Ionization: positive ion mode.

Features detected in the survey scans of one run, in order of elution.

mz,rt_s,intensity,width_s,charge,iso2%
265.967,965,4.3e1,3,-,-
700.670,965,4.2e1,5,-,-
659.627,965,3.4e1,9,-,-
492.456,965,2.6e1,9,-,-
499.507,965,2.6e1,5,-,-
113.018,965,2.5e1,7,-,-
129.991,965,2.2e1,5,-,-
502.433,965,1.7e1,8,-,-
725.661,965,1.3e1,4,-,-
579.559,965,6.4e1,7,-,-
586.524,965,4.9e1,7,-,-
570.587,965,4.3e1,4,-,-
523.502,965,4.1e1,6,-,-
511.502,965,3.7e1,14,-,-
514.530,965,3.7e1,11,-,-
547.503,965,3.3e1,10,-,-
714.695,965,3.1e1,4,-,-
682.604,965,2.8e1,5,-,-
734.751,965,2.2e1,4,-,-
384.346,965,1.9e1,2,-,-
516.458,965,1.9e1,6,-,-
110.017,965,1.5e1,10,-,-
508.490,966,6.0e1,6,-,-
184.987,966,5.4e1,4,-,-
539.543,966,5.0e1,3,-,-
141.981,966,3.3e1,4,-,-
470.467,966,2.3e1,4,-,-
496.486,966,6.6e1,8,-,-
551.529,966,5.1e1,4,-,-
430.919,966,4.2e1,7,-,-
113.014,966,2.7e1,9,-,-
186.979,966,2.6e1,5,-,-
481.456,966,1.3e1,5,-,-
676.671,967,7.2e1,36,-,-
553.552,967,6.6e1,10,-,-
542.558,967,5.2e1,7,-,-
708.719,967,2.9e1,10,-,-
598.521,967,2.8e1,4,-,-
533.469,967,2.6e1,4,-,-
357.257,967,1.5e1,5,-,-
510.499,967,6.4e1,6,-,-
525.516,967,4.7e1,9,-,-
542.570,967,4.3e1,5,-,-
140.996,967,3.7e1,11,-,-
615.570,967,3.5e1,10,-,-
732.733,967,2.9e1,8,-,-
519.474,967,2.1e1,3,-,-
102.088,967,1.7e1,4,-,-
692.698,968,5.9e1,17,1,-
651.654,968,5.4e1,20,-,-
498.497,968,5.1e1,28,-,-
642.586,968,5.0e1,4,-,-
498.897,968,2.5e1,7,-,-
129.987,968,2.2e1,15,-,-
469.933,968,1.9e1,5,-,-
115.088,968,1.7e1,3,-,-
685.438,968,1.4e1,3,-,-
609.603,968,6.1e1,7,-,-
572.517,968,4.4e1,4,-,-
541.556,968,4.2e1,5,-,-
675.658,968,3.7e1,5,-,-
484.487,968,3.5e1,8,1,-
521.491,968,2.7e1,6,-,-
717.709,968,2.4e1,3,-,-
719.707,968,2.2e1,7,-,-
479.437,968,1.2e1,3,-,-
674.643,969,6.0e1,6,-,-
407.327,969,2.9e1,5,-,-
103.957,969,2.6e1,15,-,-
145.956,969,2.5e1,13,-,-
142.991,969,1.9e1,4,-,-
441.315,969,1.9e1,4,-,-
542.467,969,1.8e1,6,-,-
607.597,969,6.4e1,10,-,-
551.540,969,6.0e1,5,-,-
520.481,969,5.3e1,6,-,-
146.983,969,4.9e1,17,-,-
718.719,969,3.0e1,5,-,-
689.673,969,2.8e1,3,-,-
728.703,969,2.7e1,4,-,-
627.558,969,2.4e1,5,-,-
625.521,969,1.6e1,6,-,-
617.581,970,5.3e1,10,-,-
686.652,970,5.1e1,4,-,-
597.618,970,4.2e1,12,-,-
629.571,970,3.7e1,16,-,-
170.095,970,2.2e1,4,-,-
493.444,970,1.6e1,2,-,-
499.501,970,1.6e1,4,-,-
490.434,970,1.5e1,5,-,-
633.604,970,5.3e1,5,-,-
565.556,970,5.2e1,5,-,-
635.633,970,5.1e1,9,-,-
702.673,970,4.2e1,5,-,-
587.516,970,3.6e1,7,-,-
141.959,970,2.2e1,5,-,-
499.513,970,1.7e1,5,-,-
338.342,971,5.1e1,13,-,-
670.626,971,4.3e1,9,-,-
556.576,971,4.0e1,4,-,-
698.656,971,3.4e1,5,-,-
738.701,971,2.2e1,5,-,-
713.674,971,1.5e1,5,-,-
534.505,971,5.8e1,8,-,-
635.621,971,5.7e1,16,-,-
184.987,971,5.4e1,6,-,-
319.302,971,5.1e1,4,-,-
680.682,971,4.3e1,4,-,-
684.636,971,4.1e1,11,-,-
355.289,971,1.9e1,7,-,-
551.529,972,5.5e1,5,-,-
686.658,972,4.8e1,17,-,-
559.514,972,2.5e1,2,-,-
105.954,972,1.2e1,8,-,-
543.457,972,1.2e1,5,-,-
526.532,972,7.0e1,10,-,-
595.596,972,6.7e1,25,-,-
508.483,972,6.1e1,22,-,-
614.561,972,5.9e1,13,-,-
702.682,972,4.8e1,5,-,-
546.492,972,4.4e1,4,-,-
558.503,972,3.9e1,9,-,-
689.663,972,3.6e1,3,-,-
712.667,972,2.7e1,6,-,-
702.868,972,2.0e1,10,-,-
674.659,973,7.0e1,14,-,-
623.632,973,5.8e1,9,-,-
539.539,973,5.6e1,5,-,-
583.593,973,5.0e1,12,-,-
600.552,973,4.9e1,9,-,-
651.644,973,4.3e1,6,-,-
570.480,973,2.4e1,3,-,-
567.564,973,7.0e1,25,-,-
621.610,973,6.5e1,17,-,-
720.739,973,2.9e1,4,-,-
575.398,973,2.6e1,5,-,-
522.505,974,6.5e1,6,-,-
704.701,974,5.1e1,18,-,-
506.469,974,3.8e1,18,-,-
691.680,974,3.2e1,9,-,-
468.462,974,2.8e1,3,-,-
768.706,974,1.5e1,4,-,-
690.700,974,5.8e1,3,-,-
603.555,974,5.5e1,14,-,-
520.490,974,5.3e1,5,-,-
600.541,974,5.2e1,10,-,-
494.468,974,4.0e1,5,-,-
535.505,974,3.6e1,8,-,-
724.674,974,2.7e1,5,-,-
530.468,974,2.6e1,3,-,-
599.510,974,2.4e1,8,-,-
565.547,975,6.8e1,14,-,-
430.912,975,6.6e1,8,-,-
658.624,975,5.7e1,12,-,-
563.534,975,5.3e1,20,-,-
541.546,975,3.1e1,8,-,-
383.301,975,2.1e1,4,-,-
147.934,975,1.4e1,4,-,-
601.549,975,3.7e1,4,-,-
507.473,975,2.8e1,9,-,-
500.516,975,2.4e1,4,-,-
483.466,975,1.6e1,3,-,-
100.013,975,1.5e1,5,-,-
458.471,975,1.2e1,5,-,-
809.815,975,1.2e1,5,-,-
678.684,976,5.5e1,8,-,-
265.967,976,4.9e1,4,-,-
549.514,976,4.6e1,6,-,-
484.474,976,3.0e1,3,-,-
469.922,976,2.1e1,4,-,-
666.689,976,6.7e1,6,-,-
652.665,976,6.6e1,10,-,-
634.157,976,2.4e1,4,-,-
740.704,976,1.6e1,3,-,-
142.992,976,1.6e1,8,-,-
560.513,977,6.2e1,9,-,-
619.587,977,6.1e1,5,-,-
547.495,977,3.3e1,4,-,-
722.664,977,2.8e1,3,-,-
476.421,977,1.7e1,7,-,-
490.431,977,1.6e1,7,-,-
769.759,977,1.2e1,4,-,-
638.657,977,6.4e1,6,-,-
688.670,977,5.4e1,11,-,-
523.502,977,3.6e1,8,-,-
573.505,977,2.6e1,11,-,-
504.443,977,2.2e1,5,-,-
546.499,978,4.8e1,4,-,-
688.679,978,4.7e1,4,-,-
509.491,978,2.7e1,5,-,-
720.720,978,2.1e1,4,-,-
605.579,978,6.4e1,18,-,-
413.274,978,4.4e1,7,-,-
184.987,978,3.9e1,12,-,-
558.513,978,2.9e1,3,-,-
634.865,978,2.4e1,4,-,-
707.726,978,2.2e1,5,-,-
115.083,978,1.6e1,4,-,-
512.520,979,6.2e1,16,-,-
555.571,979,4.6e1,3,-,-
677.669,979,4.0e1,6,-,-
700.671,979,3.9e1,6,-,-
561.516,979,3.8e1,11,-,-
670.639,979,3.7e1,3,-,-
714.694,979,3.1e1,8,-,-
102.083,979,2.4e1,8,-,-
113.014,979,1.5e1,10,-,-
534.496,979,6.8e1,6,-,-
551.532,979,4.9e1,6,-,-
338.346,979,4.1e1,5,-,-
115.087,979,2.9e1,7,-,-
140.995,979,2.8e1,11,-,-
698.655,979,2.6e1,5,-,-
546.507,980,5.9e1,3,-,-
586.537,980,5.3e1,6,-,-
482.467,980,3.6e1,3,-,-
673.648,980,2.9e1,13,-,-
685.431,980,1.8e1,6,-,-
530.833,980,1.6e1,8,-,-
674.653,980,6.3e1,20,-,-
664.678,980,6.1e1,4,-,-
609.605,980,5.6e1,10,-,-
549.515,980,4.6e1,3,-,-
143.962,980,3.9e1,14,-,-
518.455,980,3.8e1,7,-,-
186.983,980,2.1e1,11,-,-
605.903,980,1.3e1,8,-,-
574.525,981,7.0e1,10,-,-
664.662,981,6.9e1,15,-,-
628.586,981,5.1e1,8,-,-
147.933,981,1.6e1,4,-,-
304.973,981,1.5e1,5,-,-
365.103,981,1.2e1,7,-,-
494.465,981,4.3e1,3,1,-
532.485,981,4.1e1,5,-,-
629.587,981,3.6e1,2,-,-
613.544,981,3.4e1,10,-,-
407.335,981,2.9e1,5,-,-
355.276,981,2.4e1,6,-,-
624.644,982,6.9e1,7,-,-
589.542,982,5.0e1,7,-,-
441.349,982,4.5e1,4,-,-
704.693,982,4.0e1,10,-,-
484.487,982,3.3e1,7,-,-
706.708,982,3.2e1,6,-,-
105.959,982,1.3e1,4,-,-
526.532,982,6.9e1,11,-,-
430.915,982,5.6e1,5,-,-
758.748,982,2.0e1,4,-,-
472.479,982,1.5e1,8,-,-
512.507,983,5.8e1,6,1,-
633.605,983,5.0e1,9,-,-
570.595,983,4.3e1,4,-,-
362.926,983,4.3e1,5,-,-
585.501,983,2.4e1,5,-,-
726.668,983,2.3e1,4,-,-
397.290,983,2.2e1,5,-,-
534.499,983,6.9e1,5,-,-
555.561,983,4.7e1,10,-,-
677.676,983,3.7e1,5,-,-
669.618,983,2.9e1,9,-,-
517.445,983,1.8e1,5,-,-
327.247,983,1.6e1,8,-,-
572.517,984,5.1e1,8,-,-
678.688,984,4.8e1,3,-,-
466.436,984,2.6e1,7,-,-
115.090,984,2.3e1,3,-,-
543.578,984,1.7e1,6,-,-
733.726,984,1.3e1,9,-,-
579.562,984,7.0e1,30,-,-
560.513,984,6.6e1,6,-,-
600.548,984,5.2e1,10,-,-
631.592,984,5.2e1,17,-,-
546.497,984,4.7e1,8,-,-
635.630,984,4.3e1,4,-,-
665.672,984,3.5e1,4,-,-
143.958,984,3.4e1,7,-,-
527.521,984,3.0e1,3,-,-
702.857,984,2.7e1,5,-,-
656.607,985,5.5e1,12,-,-
684.623,985,3.2e1,3,-,-
698.646,985,3.1e1,5,-,-
652.662,985,5.2e1,4,-,-
603.553,985,4.6e1,6,-,-
146.981,985,4.4e1,15,-,-
837.589,985,4.0e1,3,-,-
601.543,985,3.5e1,5,-,-
313.237,985,2.1e1,3,-,-
341.264,985,1.8e1,4,-,-
149.938,985,1.6e1,3,-,-
625.522,985,1.6e1,8,-,-
593.579,986,7.5e1,35,-,-
539.540,986,4.8e1,4,-,-
637.642,986,4.6e1,10,-,-
563.522,986,4.6e1,3,-,-
625.633,986,4.5e1,7,-,-
651.642,986,4.5e1,7,-,-
659.619,986,3.4e1,15,-,-
587.527,986,3.4e1,4,-,-
480.448,986,2.9e1,8,-,-
139.990,986,2.8e1,8,-,-
487.358,986,2.8e1,10,-,-
717.702,986,2.0e1,5,-,-
802.797,986,1.6e1,6,-,-
304.978,986,1.5e1,5,-,-
102.075,986,1.3e1,5,-,-
476.411,986,1.2e1,4,-,-
623.619,986,5.1e1,4,-,-
542.552,986,4.2e1,4,-,-
793.570,986,4.1e1,5,-,-
701.669,986,2.4e1,4,-,-
687.645,986,2.2e1,4,-,-
522.499,987,6.8e1,16,-,-
553.548,987,6.1e1,27,-,-
575.532,987,3.7e1,9,-,-
443.329,987,3.6e1,3,-,-
691.679,987,3.3e1,4,-,-
573.512,987,2.9e1,6,-,-
634.879,987,2.3e1,4,-,-
520.480,987,3.7e1,3,-,-
484.479,987,3.0e1,9,-,-
492.445,987,2.8e1,5,-,-
516.452,987,2.1e1,5,-,-
540.546,988,7.4e1,16,-,-
642.587,988,4.5e1,5,-,-
682.641,988,2.5e1,6,-,-
505.447,988,1.8e1,4,-,-
738.671,988,1.6e1,5,-,-
512.514,988,6.6e1,22,-,-
551.524,988,5.4e1,13,-,-
586.531,988,5.2e1,9,-,-
569.579,988,4.7e1,12,-,-
726.682,988,2.6e1,9,-,-
671.628,988,2.1e1,5,-,-
421.329,988,2.0e1,4,-,-
673.868,988,1.3e1,4,-,-
574.531,989,6.6e1,4,-,-
532.486,989,5.0e1,6,-,-
500.523,989,3.3e1,7,-,-
684.627,989,3.0e1,3,-,-
326.880,989,2.6e1,10,-,-
407.334,989,2.5e1,4,-,-
696.639,989,2.3e1,4,-,-
499.495,989,2.0e1,14,-,-
147.933,989,1.2e1,6,-,-
485.492,989,1.2e1,6,-,-
406.336,989,7.4e1,7,-,-
565.554,989,5.5e1,4,-,-
649.636,989,4.5e1,5,-,-
521.489,989,3.2e1,6,-,-
689.653,989,2.6e1,6,-,-
525.516,990,4.7e1,8,-,-
603.564,990,4.5e1,5,-,-
663.654,990,4.1e1,5,-,-
561.511,990,4.1e1,14,-,-
734.759,990,2.9e1,4,-,-
523.505,990,2.7e1,4,-,-
472.488,990,2.4e1,4,-,-
740.693,990,1.9e1,6,-,-
170.094,990,1.7e1,5,-,-
841.785,990,1.5e1,7,-,-
535.498,990,4.1e1,3,-,-
645.613,990,4.0e1,13,-,-
541.542,990,3.7e1,5,-,-
700.670,990,3.7e1,4,-,-
601.554,990,3.2e1,3,-,-
721.738,990,1.9e1,5,-,-
708.755,990,1.8e1,4,-,-
709.739,990,1.8e1,6,-,-
651.654,991,4.9e1,3,-,-
572.513,991,4.3e1,3,-,-
494.464,991,3.9e1,12,-,-
401.938,991,2.3e1,7,-,-
149.934,991,1.9e1,5,-,-
557.472,991,1.9e1,10,-,-
621.603,991,5.8e1,4,-,-
665.665,991,4.4e1,11,-,-
670.620,991,3.8e1,3,-,-
547.494,991,3.6e1,4,-,-
324.329,991,3.4e1,4,-,-
675.657,991,3.3e1,10,-,-
103.958,991,3.0e1,20,-,-
482.469,991,2.8e1,3,-,-
136.020,991,2.0e1,4,-,-
802.780,991,1.9e1,9,-,-
688.667,992,5.4e1,4,-,-
579.569,992,5.3e1,4,-,-
560.509,992,5.1e1,5,-,-
647.619,992,4.5e1,10,-,-
629.571,992,3.5e1,4,-,-
680.710,992,3.4e1,4,-,-
691.692,992,3.2e1,3,-,-
714.680,992,3.0e1,3,-,-
129.990,992,2.7e1,14,-,-
504.449,992,2.3e1,7,-,-
687.638,992,2.0e1,4,-,-
462.848,992,1.5e1,8,-,-
906.819,992,1.4e1,4,-,-
539.531,992,5.4e1,14,-,-
532.481,992,5.0e1,6,-,-
